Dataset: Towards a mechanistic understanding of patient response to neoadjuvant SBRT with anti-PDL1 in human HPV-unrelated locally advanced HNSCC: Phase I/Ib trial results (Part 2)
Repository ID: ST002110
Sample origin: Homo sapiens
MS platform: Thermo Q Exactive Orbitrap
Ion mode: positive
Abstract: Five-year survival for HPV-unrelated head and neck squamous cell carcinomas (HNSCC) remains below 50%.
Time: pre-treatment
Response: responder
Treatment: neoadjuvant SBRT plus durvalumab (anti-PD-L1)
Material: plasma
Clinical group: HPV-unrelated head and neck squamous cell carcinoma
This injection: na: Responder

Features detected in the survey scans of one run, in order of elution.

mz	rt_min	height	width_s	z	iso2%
97.040	1.59	2.5e4	28	-	-
185.153	1.59	2.0e4	11	-	-
257.074	1.59	1.8e4	5	-	-
79.021	1.59	2.7e5	55	-	-
112.520	1.59	5.4e4	4	-	-
389.988	1.59	3.4e4	20	-	-
133.101	1.59	3.0e4	38	-	-
211.131	1.59	2.1e4	6	-	-
187.984	1.59	2.0e4	3	-	-
234.133	1.59	1.8e4	7	-	-
99.014	1.60	4.4e4	7	-	-
170.961	1.60	1.8e4	3	-	-
222.080	1.61	2.8e4	12	-	-
219.019	1.61	2.2e4	3	-	-
251.074	1.62	2.2e4	5	-	-
209.154	1.62	1.9e4	3	-	-
133.930	1.63	4.3e4	38	-	-
157.994	1.63	2.9e4	3	-	-
250.075	1.63	2.6e4	11	-	-
389.973	1.63	1.6e4	3	-	-
111.080	1.64	1.8e4	2	-	-
135.080	1.65	1.7e4	3	-	-
112.520	1.66	6.1e4	2	-	-
195.088	1.66	2.2e4	14	-	-
173.117	1.66	1.9e4	4	-	-
305.017	1.66	1.8e4	3	-	-
138.480	1.66	1.7e4	4	-	-
88.112	1.67	1.3e5	9	-	-
233.138	1.67	7.5e4	26	-	-
146.081	1.67	2.7e4	17	-	-
391.986	1.67	2.6e4	13	-	-
147.029	1.67	2.2e4	6	-	-
157.097	1.67	1.6e4	3	-	-
179.107	1.67	1.5e4	4	-	-
189.959	1.68	6.1e4	25	-	-
224.128	1.68	6.1e4	14	-	-
129.018	1.68	2.9e4	7	-	-
175.024	1.68	2.8e4	6	-	-
289.980	1.68	2.5e4	5	-	-
139.003	1.68	2.3e4	4	-	-
241.216	1.68	2.3e4	6	-	-
192.976	1.68	2.2e4	2	-	-
197.117	1.68	2.1e4	6	-	-
157.122	1.68	1.8e4	5	-	-
204.123	1.68	1.6e4	2	-	-
242.982	1.68	1.6e5	49	-	-
127.967	1.68	3.5e4	8	-	-
100.510	1.69	3.2e5	51	-	-
186.956	1.69	1.7e5	28	-	-
125.071	1.69	8.9e4	5	-	-
203.048	1.69	5.0e4	9	-	-
278.196	1.69	3.5e4	9	-	-
126.955	1.69	2.3e4	5	-	-
436.341	1.69	2.0e4	3	-	-
129.102	1.69	8.2e4	2	-	-
222.112	1.69	3.7e4	8	-	-
155.974	1.69	2.9e4	30	-	-
181.122	1.69	2.3e4	10	-	-
290.978	1.69	1.9e4	5	-	-
122.096	1.70	2.7e5	2	-	-
151.096	1.70	9.2e4	54	-	-
208.133	1.70	7.1e4	2	-	-
173.079	1.70	3.6e4	4	-	-
169.977	1.71	1.8e5	22	-	-
220.118	1.71	1.8e5	1	-	-
111.984	1.71	1.7e5	25	-	-
227.982	1.71	8.2e4	25	-	-
166.097	1.71	5.1e4	2	-	-
142.967	1.71	3.2e4	40	-	-
197.992	1.71	2.9e4	15	-	-
123.080	1.71	2.9e4	34	-	-
326.937	1.71	2.1e4	8	-	-
828.090	1.71	3.1e5	1	-	-
192.138	1.71	1.4e5	2	-	-
621.193	1.71	1.3e5	1	-	-
213.098	1.71	1.2e5	1	-	-
186.987	1.71	7.5e4	40	-	-
356.009	1.71	6.2e4	17	-	-
166.991	1.71	5.1e4	12	-	-
99.014	1.71	4.9e4	4	-	-
224.988	1.71	2.8e4	21	-	-
195.123	1.72	2.7e5	2	-	-
354.011	1.72	1.5e5	18	-	-
117.959	1.72	1.4e5	51	-	-
197.067	1.72	1.1e5	1	-	-
165.983	1.72	7.5e4	12	-	-
182.962	1.72	6.3e4	51	-	-
219.043	1.72	2.6e5	2	-	-
150.128	1.72	2.4e5	3	-	-
125.107	1.72	2.1e5	2	-	-
143.118	1.72	1.2e5	2	-	-
157.083	1.72	9.0e4	3	-	-
98.961	1.72	7.2e4	49	-	-
81.070	1.72	5.3e4	19	-	-
183.989	1.72	5.0e4	25	-	-
127.112	1.72	2.9e4	3	-	-
239.148	1.73	3.0e5	1	-	-
155.107	1.73	2.8e5	1	-	-
119.086	1.73	2.4e5	1	-	-
141.994	1.73	2.4e5	27	-	-
